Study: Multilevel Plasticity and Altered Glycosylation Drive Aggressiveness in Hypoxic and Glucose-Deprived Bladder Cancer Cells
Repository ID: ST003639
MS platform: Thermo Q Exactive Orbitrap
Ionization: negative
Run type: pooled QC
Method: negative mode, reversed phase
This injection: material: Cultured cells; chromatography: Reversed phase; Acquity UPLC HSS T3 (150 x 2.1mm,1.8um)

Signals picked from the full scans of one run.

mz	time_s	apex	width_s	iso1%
228.8580	767	1.8e5	35	-
390.7118	767	1.6e5	27	-
171.9000	767	1.6e5	54	-
582.5124	767	1.6e5	16	43
116.9331	767	1.1e5	8	-
216.8539	767	9.0e4	41	-
185.0327	767	7.4e4	164	-
152.9858	767	7.1e4	146	-
201.8766	769	6.3e5	51	-
137.9859	769	5.6e5	232	-
310.7933	769	4.7e5	37	-
225.8658	769	4.5e5	35	-
374.7376	769	4.2e5	26	-
406.7098	769	2.6e5	21	-
358.7395	769	1.9e5	35	-
320.7833	769	1.8e5	34	-
376.7333	769	1.8e5	21	33
240.8259	769	1.5e5	31	-
312.7892	769	1.3e5	30	-
408.7053	769	1.1e5	25	-
138.9432	769	8.4e4	39	-
360.7354	769	7.9e4	27	-
101.0010	769	6.7e4	162	-
145.9631	769	6.0e4	164	-
392.7079	769	5.9e4	25	-
487.2907	769	5.4e4	22	-
200.0327	769	5.0e4	95	-
477.7044	770	3.7e5	42	56
146.9045	770	3.4e5	35	-
572.4836	770	2.4e5	17	34
335.2967	770	1.6e5	8	-
491.2140	770	1.4e5	35	51
143.8543	770	1.3e5	21	-
352.7557	770	1.3e5	26	-
479.2020	770	1.1e5	31	-
136.9415	770	8.9e4	33	-
422.6839	770	8.4e4	14	-
489.2793	770	8.1e4	16	-
210.8494	770	7.1e4	14	-
535.3060	770	7.1e4	26	-
188.0324	770	6.3e4	5	-
723.5213	770	6.2e4	170	-
135.9390	770	5.0e4	16	-
116.8940	770	5.0e4	118	-
172.9580	770	4.8e4	6	-
153.8680	770	4.4e4	22	-
80.9641	771	2.3e5	43	-
95.9513	771	2.1e5	46	-
155.0013	771	1.3e5	81	-
111.9365	771	9.4e4	37	-
322.7792	771	7.8e4	23	-
459.3285	771	7.2e4	12	-
238.8344	771	6.6e4	46	-
928.5538	771	6.5e4	18	-
81.9520	772	7.0e5	37	-
112.9541	772	5.8e5	33	-
901.5351	772	3.8e5	20	52
194.8898	772	3.0e5	31	-
246.8487	772	3.0e5	33	-
151.9475	772	2.1e5	47	-
147.8924	772	1.8e5	39	-
469.2856	772	1.7e5	16	-
463.2150	772	1.6e5	33	-
230.8746	772	1.5e5	29	-
503.7204	772	1.4e5	8	-
80.9556	772	1.2e5	39	-
215.9102	772	1.1e5	43	-
484.7124	772	7.1e4	25	-
193.8934	772	6.8e4	16	-
156.0184	772	6.6e4	41	-
131.0230	772	5.5e4	165	-
153.0048	772	5.2e4	111	-
166.9933	774	9.5e4	227	-
170.0105	775	4.4e4	7	-
490.7122	776	2.7e5	39	-
128.9961	776	1.4e5	31	-
390.2699	776	7.7e4	14	-
79.9586	776	6.7e4	7	-
514.7123	776	6.5e4	16	-
335.2274	776	5.9e4	14	-
280.5976	778	4.7e5	8	34
597.3068	778	1.1e5	113	-
112.9264	778	6.6e4	13	-
513.3116	778	6.5e4	14	-
473.2841	779	4.2e5	21	37
264.6116	779	1.5e5	8	-
128.9314	780	1.2e5	35	-
461.7186	780	4.8e4	12	-
397.2278	780	4.7e4	5	-
219.1758	780	4.3e4	11	-
764.5257	780	4.3e4	15	-
224.0602	782	1.2e5	148	-
133.0150	782	1.0e5	54	-
112.9541	783	3.6e5	15	-
134.0352	783	4.3e4	38	-
134.8886	783	4.2e4	41	-
185.0578	783	4.2e4	7	-
113.9246	784	1.3e5	33	-
95.9424	784	7.7e4	47	-
116.9232	784	6.2e4	57	-
212.9794	784	5.4e4	77	-
136.8979	784	4.2e4	20	-
294.1839	786	4.2e4	45	-
188.0324	787	5.8e4	129	-
850.5638	787	4.3e4	12	-
164.0209	788	3.5e5	245	-
116.9332	788	9.2e4	11	-
208.9844	788	5.2e4	29	-
820.5581	788	4.1e4	9	-
169.9284	790	5.9e4	153	-
365.2379	791	5.7e4	16	-
124.0337	791	5.2e4	50	-
153.8680	791	4.8e4	8	-
145.0376	791	4.5e4	34	-
163.0256	792	4.6e4	152	-
103.9723	792	4.3e4	20	-
119.9461	794	4.0e5	160	-
165.9056	794	5.2e4	109	-
294.9830	794	4.3e4	30	-
159.0419	795	2.0e5	234	-
121.9433	795	1.3e5	160	-
146.9593	795	8.7e4	25	-
265.0122	795	5.5e4	86	-
203.0561	795	4.7e4	17	-
183.9918	796	1.9e5	224	-
279.2338	796	4.3e4	32	-
297.2809	799	8.6e4	8	-
230.1402	800	5.1e4	159	-
116.0246	801	5.2e4	132	-
369.8793	801	4.5e4	9	-
144.9445	801	4.4e4	46	-
180.0161	801	4.4e4	28	-
328.9888	803	4.6e5	183	-
148.9059	803	3.8e5	53	-
509.3287	803	5.4e4	11	-
489.2796	803	5.3e4	15	-
276.9949	803	4.3e4	21	-
133.0151	804	9.0e4	24	-
209.9691	804	8.6e4	116	-
137.0349	804	5.1e4	41	-
522.3243	805	3.8e5	8	37
505.3344	805	1.5e5	8	31
150.0302	805	6.3e4	153	-
148.0255	805	4.5e4	30	-
128.9961	807	1.4e5	34	-
495.3053	807	7.8e4	12	-
792.5338	807	4.6e4	34	-
170.0104	807	4.2e4	25	-
144.9972	807	4.2e4	37	-
820.5242	808	6.7e4	82	-
459.3284	808	4.7e4	7	-
135.0441	808	4.1e4	11	-
96.0193	809	1.2e5	229	-
349.2431	809	1.1e5	24	-
448.2755	809	9.7e4	16	-
151.0143	809	5.5e4	80	-
182.9852	811	9.5e4	153	-
144.9854	811	5.2e4	62	-
377.2743	811	4.3e4	15	-
127.0007	811	4.1e4	16	-
273.0212	812	4.9e4	142	-
136.8981	812	4.2e4	20	-
189.0406	812	4.1e4	7	-
241.0728	813	8.8e4	21	-
211.0488	815	2.2e5	352	-
199.0137	815	7.5e4	224	-
116.9333	816	1.4e5	48	-
248.9510	816	4.9e4	16	-
116.9202	817	5.2e5	229	-
113.9255	817	1.7e5	166	-
722.5143	817	1.4e5	204	-
127.9263	817	1.1e5	17	-
600.3261	817	7.7e4	84	-
188.0213	817	5.0e4	90	-
820.5584	817	4.2e4	7	-
118.0218	819	8.1e4	25	-
118.9319	819	6.8e4	221	-
511.3059	820	1.2e5	35	-
248.5824	820	1.1e5	19	-
158.9870	820	7.6e4	29	-
249.0782	820	6.4e4	13	-
792.5334	820	5.6e4	112	-
112.9886	820	5.4e4	31	-
156.9911	823	5.7e4	11	-
170.0104	823	4.5e4	60	-
146.9550	824	1.9e5	33	-
144.9813	824	1.0e5	35	-
112.9778	824	9.5e4	33	-
134.8849	824	8.3e4	31	-
146.9715	824	7.8e4	40	-
141.9135	824	7.6e4	31	-
182.9742	824	7.1e4	32	-
125.9200	824	6.1e4	32	-
248.9534	824	6.1e4	13	-
124.9906	825	7.0e5	191	-
248.0807	825	4.5e5	21	-
599.3227	825	2.5e5	85	-
115.9126	825	6.5e4	32	-
230.9868	825	4.5e4	16	-
114.9332	827	3.6e5	227	-
171.8739	827	1.8e5	249	-
819.5209	827	1.4e5	82	-
721.5056	827	1.3e5	185	-
248.9685	827	8.8e4	60	-
134.0352	827	4.5e4	103	-
145.0021	828	9.1e4	25	-
112.9922	828	8.5e4	25	-
183.0030	828	8.4e4	33	-
115.9276	828	6.0e4	15	-
116.9339	829	1.5e5	31	-
95.9751	829	1.3e5	100	-
145.0003	829	1.0e5	32	-
112.9908	829	9.9e4	23	-
146.9593	829	9.6e4	35	-
115.9265	829	7.5e4	35	-
537.3222	829	7.3e4	27	-
297.2443	829	4.2e4	11	-
259.9369	829	4.1e4	68	-
146.9739	831	2.0e5	8	-
146.0202	831	1.6e5	31	-
135.9535	831	9.2e4	16	-
118.0227	831	9.1e4	25	-
141.9327	831	7.8e4	21	-
125.9361	831	6.8e4	33	-
118.0110	831	5.3e4	31	-
143.9109	831	5.0e4	16	-
146.0070	832	1.6e5	7	-
146.9589	832	1.2e5	40	-
112.9799	832	5.6e4	17	-
169.0265	832	4.9e4	149	-
346.8729	832	4.6e4	115	-
135.9379	832	4.3e4	11	-
189.0405	832	4.1e4	13	-
132.9911	833	2.0e5	224	-
128.9961	833	1.5e5	13	-
133.0151	835	9.8e4	41	-
313.0796	836	6.3e4	8	-
165.0405	837	1.8e5	11	-
625.5188	837	5.7e4	12	-
201.8498	837	4.6e4	29	-
790.5658	840	5.1e4	115	-
127.0005	840	4.2e4	12	-
148.9695	841	1.5e5	156	-
110.9748	841	4.8e4	28	-
167.8772	843	6.0e5	254	-
169.8769	843	5.1e5	253	-
127.9263	843	1.0e5	7	-
707.4896	843	4.5e4	36	-
435.2802	843	4.4e4	12	-
257.9978	844	2.9e5	231	-
423.2805	844	4.4e4	17	-
128.9961	845	1.5e5	9	-
156.9911	845	6.6e4	12	-
148.9059	847	4.3e5	16	-
172.0025	847	5.7e4	183	-
196.8531	848	6.1e4	156	-
870.5655	848	5.4e4	78	-
176.8811	848	4.9e4	9	-
137.0238	848	4.2e4	33	-
621.4398	849	7.0e4	8	-
156.9909	851	7.0e4	9	-
244.8074	851	4.2e4	31	-
212.0931	852	4.5e4	107	-
208.0980	852	4.4e4	44	-
294.1835	852	4.1e4	12	-
463.2850	853	1.0e5	35	-
146.9598	853	9.1e4	43	-
146.9604	853	7.5e4	11	-
826.5640	855	1.3e5	104	-
764.5267	856	7.9e4	128	61
759.5421	856	7.5e4	7	-
348.8706	856	4.1e4	36	-
116.9344	857	1.5e5	5	-
98.9549	857	4.7e4	23	-
117.0548	857	4.7e4	70	-
693.4742	857	4.3e4	25	-
844.5541	857	4.3e4	32	-
156.9911	859	6.5e4	8	-
869.5637	860	8.4e4	114	-
133.0149	860	7.7e4	8	-
490.7124	860	5.1e4	17	-
884.5416	861	6.2e5	78	-
146.0056	861	9.9e4	16	-
748.5708	861	6.1e4	157	-
112.9541	863	1.0e5	36	-
746.5160	864	1.2e5	126	-
248.9685	864	7.7e4	67	-
118.0226	864	6.5e4	17	-
111.0191	864	5.9e4	147	-
259.9369	864	4.2e4	12	-
156.9912	865	5.9e4	12	-
154.9650	865	4.2e4	9	-
173.0817	865	4.1e4	31	-
229.9979	867	5.2e4	105	-
127.0004	867	4.2e4	20	-
311.2966	869	3.8e5	9	21
909.5541	869	9.5e4	80	54
145.0501	869	5.7e4	112	-
175.0250	869	5.3e4	159	-
185.0577	869	4.5e4	8	-
189.0404	869	4.3e4	35	-
169.0867	869	4.2e4	44	-
135.0441	869	4.1e4	8	-
151.0143	869	4.1e4	62	-
118.0080	871	8.2e4	44	-
396.2741	871	4.7e4	5	-
110.9749	871	4.2e4	52	-
98.1729	871	4.1e4	31	-
133.0150	872	8.7e4	20	-
103.0391	872	4.2e4	28	-
615.4977	873	5.2e4	8	-
337.3125	876	3.9e5	16	23
146.0212	876	1.2e5	25	-
146.9586	876	1.1e5	35	-
116.9355	876	9.1e4	21	-
853.5820	876	6.8e4	88	-
200.0327	876	4.5e4	44	-
156.9805	877	1.2e5	232	-
146.0038	877	7.5e4	40	-
370.9960	877	4.8e4	82	-
148.9059	879	4.9e5	16	-
112.9915	879	9.2e4	33	-
118.0220	879	7.9e4	24	-
307.1561	880	4.4e4	47	-
112.9779	881	8.9e4	40	-
843.5514	881	7.4e4	83	59
377.2743	881	7.1e4	54	-
463.3116	881	6.0e4	29	-
135.9355	881	5.4e4	37	-
99.0078	881	4.7e4	62	-
146.9755	883	1.8e5	36	-
145.9999	883	1.7e5	28	-
146.0193	883	1.4e5	15	-
144.9813	883	6.9e4	40	-
115.9269	883	6.5e4	35	-
156.9904	883	6.4e4	12	-
135.9534	883	5.9e4	31	-
125.9201	883	5.3e4	35	-
116.9234	883	5.2e4	60	-
836.5834	883	4.3e4	60	-
146.9551	884	1.8e5	41	-
133.0149	884	7.4e4	20	-
145.0013	884	7.3e4	40	-
134.9029	884	7.2e4	35	-
115.9129	884	6.7e4	40	-
183.0031	884	6.6e4	40	-
125.9362	884	5.8e4	32	-
137.0349	884	4.8e4	96	-
765.5298	884	4.3e4	27	-
160.9222	884	4.2e4	9	-
268.0060	885	1.1e5	135	-
134.8850	885	7.4e4	40	-
182.9744	885	7.3e4	40	-
183.0044	885	6.2e4	12	-
248.9523	885	5.8e4	40	-
294.1839	885	4.2e4	8	-
807.5062	887	8.6e4	71	-
115.9264	887	6.4e4	12	-
112.9800	887	4.8e4	25	-
835.5376	888	1.6e5	124	-
852.5800	888	1.3e5	84	-
146.9764	888	1.2e5	12	-
748.5300	888	1.0e5	173	-
112.9922	888	6.4e4	11	-
128.9961	890	1.5e5	36	-
827.5663	890	8.6e4	94	-
159.9147	890	4.5e4	108	-
116.9339	892	1.5e5	15	-
279.2338	892	4.7e4	104	-
307.9949	894	8.1e4	227	-
363.3283	895	8.9e4	12	-
156.9909	896	6.6e4	16	-
223.0288	896	5.9e4	159	-
103.0391	896	4.7e4	39	-
202.0091	896	4.3e4	26	-
182.8743	898	4.2e4	32	-
135.0444	899	4.7e4	31	-
148.9059	900	4.6e5	40	-
116.9332	900	1.5e5	9	-
222.8563	900	5.1e4	27	-
224.8564	900	4.9e4	13	-
360.9714	900	4.8e4	16	-
133.0149	902	7.7e4	7	-
906.6198	902	4.7e4	8	-
241.2179	903	7.0e4	204	-
269.2494	904	4.4e4	22	-
253.2181	906	7.4e4	211	-
187.0134	907	4.0e5	218	-
861.5534	907	2.2e5	91	-
700.5037	907	2.0e5	148	-
828.5797	907	1.2e5	91	-
867.5436	907	7.0e4	59	58
820.5580	907	5.3e4	90	-
173.0817	907	4.9e4	34	-
808.5096	907	4.7e4	30	-
113.0235	907	4.7e4	140	-
158.8705	908	3.8e5	159	-
803.5672	908	1.4e5	156	-
162.8657	908	1.2e5	174	-
229.9979	908	4.4e4	23	-
